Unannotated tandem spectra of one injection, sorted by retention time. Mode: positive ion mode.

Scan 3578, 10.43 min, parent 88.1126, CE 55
(61.0292,100%)|(69.0706,4%)|(70.0658,3%)|(72.0450,7%)|(88.1125,31%)

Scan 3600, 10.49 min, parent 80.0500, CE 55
(51.0238,1%)|(53.0030,1%)|(53.0395,9%)|(54.0428,1%)|(61.0115,1%)|(63.9985,2%)|(65.0393,1%)|(77.0393,1%)|(80.0501,100%)

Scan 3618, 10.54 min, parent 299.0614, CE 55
(57.0707,5%)|(73.0476,18%)|(91.0579,100%)|(92.0572,8%)|(93.0545,9%)|(127.0557,5%)|(207.0356,5%)|(225.0425,10%)|(226.0431,8%)|(227.0403,7%)|(228.0237,6%)|(229.0185,8%)|(266.9984,28%)|(267.9986,40%)|(268.9966,53%)|(283.0305,25%)|(284.0309,27%)|(285.0282,40%)|(299.0624,9%)

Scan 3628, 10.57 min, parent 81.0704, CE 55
(53.0031,4%)|(53.0395,18%)|(54.0428,2%)|(65.0393,4%)|(66.0472,3%)|(79.0549,71%)|(81.0704,100%)

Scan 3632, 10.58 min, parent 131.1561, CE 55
(86.0972,3%)|(88.1126,100%)|(89.1160,10%)

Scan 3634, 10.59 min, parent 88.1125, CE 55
(61.0292,100%)|(69.0706,5%)|(70.0658,3%)|(72.0451,7%)|(88.1125,39%)

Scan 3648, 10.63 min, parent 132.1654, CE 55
(53.0031,3%)|(86.0969,2%)|(87.1002,4%)|(88.1126,59%)|(89.1158,100%)|(90.1190,6%)|(105.0701,4%)|(132.1659,11%)

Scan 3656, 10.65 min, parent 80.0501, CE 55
(51.0237,1%)|(53.0031,1%)|(53.0394,9%)|(61.0114,1%)|(63.9985,2%)|(65.0393,1%)|(77.0393,1%)|(80.0501,100%)

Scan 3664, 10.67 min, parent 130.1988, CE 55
(88.1126,100%)|(89.1160,5%)

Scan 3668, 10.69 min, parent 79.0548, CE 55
(51.0238,4%)|(53.0030,1%)|(53.0395,35%)|(55.0187,2%)|(61.0115,6%)|(62.0193,2%)|(63.9985,20%)|(77.0392,5%)|(79.0549,100%)

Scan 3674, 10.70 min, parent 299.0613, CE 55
(57.0707,8%)|(68.9301,3%)|(73.0475,23%)|(79.0217,6%)|(91.0579,100%)|(92.0568,9%)|(93.0544,7%)|(223.0275,4%)|(224.0275,5%)|(225.0237,4%)|(225.0438,8%)|(226.0425,7%)|(227.0403,8%)|(229.0176,5%)|(266.9981,42%)|(267.9979,44%)|(268.9963,46%)|(283.0306,32%)|(284.0301,40%)|(285.0284,33%)|(299.0615,20%)

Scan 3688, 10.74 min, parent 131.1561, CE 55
(72.0822,2%)|(86.0971,3%)|(88.1126,100%)|(89.1159,9%)

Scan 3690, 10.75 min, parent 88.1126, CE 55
(61.0292,100%)|(69.0706,2%)|(70.0658,4%)|(72.0451,9%)|(88.1125,43%)

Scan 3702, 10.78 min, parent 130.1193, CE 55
(86.0971,3%)|(88.1126,100%)|(89.1159,4%)

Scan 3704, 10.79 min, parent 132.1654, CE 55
(53.0031,2%)|(86.0969,2%)|(87.1002,3%)|(88.1126,59%)|(89.1158,100%)|(90.1189,5%)|(105.0702,3%)|(132.1659,12%)

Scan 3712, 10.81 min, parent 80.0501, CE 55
(51.0237,1%)|(53.0031,1%)|(53.0395,8%)|(54.0427,1%)|(61.0115,1%)|(63.9985,2%)|(65.0394,1%)|(77.0393,1%)|(80.0501,100%)

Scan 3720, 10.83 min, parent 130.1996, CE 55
(86.0970,3%)|(88.1126,100%)|(89.1160,6%)

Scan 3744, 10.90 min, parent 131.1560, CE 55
(88.1125,100%)|(89.1158,12%)

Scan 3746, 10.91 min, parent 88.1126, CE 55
(61.0292,100%)|(69.0706,4%)|(72.0450,10%)|(88.1125,55%)

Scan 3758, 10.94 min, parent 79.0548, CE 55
(51.0238,3%)|(53.0031,1%)|(53.0395,35%)|(54.0428,1%)|(55.0187,2%)|(61.0114,8%)|(62.0193,1%)|(63.9985,24%)|(77.0394,4%)|(79.0548,100%)

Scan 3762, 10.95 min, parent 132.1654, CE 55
(53.0031,3%)|(86.0971,2%)|(87.1003,3%)|(88.1126,57%)|(89.1158,100%)|(90.1190,6%)|(105.0701,2%)|(132.1660,11%)

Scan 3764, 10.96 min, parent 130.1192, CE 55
(86.0967,3%)|(88.1126,100%)|(89.1160,3%)

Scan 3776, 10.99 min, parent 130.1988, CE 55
(88.1125,100%)|(89.1160,4%)

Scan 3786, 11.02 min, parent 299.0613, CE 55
(71.0859,5%)|(73.0475,20%)|(81.0702,4%)|(88.9194,5%)|(91.0579,100%)|(93.0544,20%)|(223.0276,5%)|(225.0428,6%)|(225.9650,5%)|(226.0436,7%)|(227.0396,6%)|(266.9988,28%)|(267.9991,57%)|(268.9967,62%)|(283.0306,27%)|(284.0312,43%)|(285.0290,44%)|(299.0603,12%)

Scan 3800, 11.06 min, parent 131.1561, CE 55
(86.0968,2%)|(88.1126,100%)|(89.1159,16%)

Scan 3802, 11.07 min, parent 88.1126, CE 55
(53.0033,3%)|(61.0292,100%)|(69.0705,4%)|(70.0659,2%)|(72.0451,10%)|(88.1125,57%)

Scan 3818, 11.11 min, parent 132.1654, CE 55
(86.0969,3%)|(87.1002,3%)|(88.1126,58%)|(89.1159,100%)|(90.1191,5%)|(105.0703,3%)|(132.1660,11%)

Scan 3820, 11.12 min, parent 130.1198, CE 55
(88.1126,100%)|(89.1157,2%)

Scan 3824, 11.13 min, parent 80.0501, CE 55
(53.0031,1%)|(53.0395,7%)|(61.0114,1%)|(63.9985,2%)|(77.0394,1%)|(80.0501,100%)

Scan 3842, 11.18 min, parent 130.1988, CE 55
(86.0969,2%)|(88.1125,100%)|(89.1160,6%)

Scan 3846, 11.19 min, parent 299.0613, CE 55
(59.9474,4%)|(73.0474,22%)|(91.0578,100%)|(92.0571,7%)|(93.0545,7%)|(107.1234,6%)|(171.0141,12%)|(185.0294,7%)|(207.1152,6%)|(226.0429,11%)|(227.0413,8%)|(228.0226,9%)|(266.9996,13%)|(267.9997,41%)|(268.9965,59%)|(283.0294,27%)|(284.0305,33%)|(285.0301,39%)|(299.0625,10%)

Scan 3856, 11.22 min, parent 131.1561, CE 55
(53.0029,2%)|(88.1126,100%)|(89.1158,14%)

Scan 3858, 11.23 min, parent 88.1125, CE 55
(61.0292,100%)|(69.0706,5%)|(70.0658,2%)|(72.0450,7%)|(88.1125,67%)

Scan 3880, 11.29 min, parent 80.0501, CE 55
(53.0031,1%)|(53.0395,6%)|(61.0114,1%)|(63.9985,2%)|(80.0501,100%)

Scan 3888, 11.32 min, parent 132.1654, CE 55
(53.0031,3%)|(86.0970,2%)|(87.1002,3%)|(88.1126,62%)|(89.1159,100%)|(90.1191,6%)|(132.1660,11%)

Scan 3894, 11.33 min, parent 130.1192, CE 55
(86.0968,4%)|(88.1126,100%)

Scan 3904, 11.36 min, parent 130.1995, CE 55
(86.0969,3%)|(88.1126,100%)|(89.1160,5%)

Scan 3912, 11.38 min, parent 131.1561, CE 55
(88.1125,100%)|(89.1160,10%)

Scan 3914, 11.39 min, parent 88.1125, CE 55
(53.0031,3%)|(61.0292,100%)|(70.0660,2%)|(72.0450,12%)|(88.1126,93%)

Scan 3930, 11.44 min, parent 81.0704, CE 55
(53.0031,5%)|(53.0395,18%)|(54.0428,2%)|(65.0394,3%)|(65.9944,1%)|(66.0471,3%)|(79.0549,67%)|(81.0704,100%)

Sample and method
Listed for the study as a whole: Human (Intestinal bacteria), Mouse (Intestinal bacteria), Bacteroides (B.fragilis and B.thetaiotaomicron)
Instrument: Thermo Q-Exactive HF
Preparation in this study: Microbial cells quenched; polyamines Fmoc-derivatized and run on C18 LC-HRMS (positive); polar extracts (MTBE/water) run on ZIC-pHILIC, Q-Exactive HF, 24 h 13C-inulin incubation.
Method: Fmoc-derivatization-LC-HRMS
Treatment: 13C-labelled inulin tracer
Time: 24 h
Material: culture medium supernatant
Dataset: Investigation of polyamine biosynthesis and metabolism in gut microbiome by stale isotope resolved metabolomics
Accession: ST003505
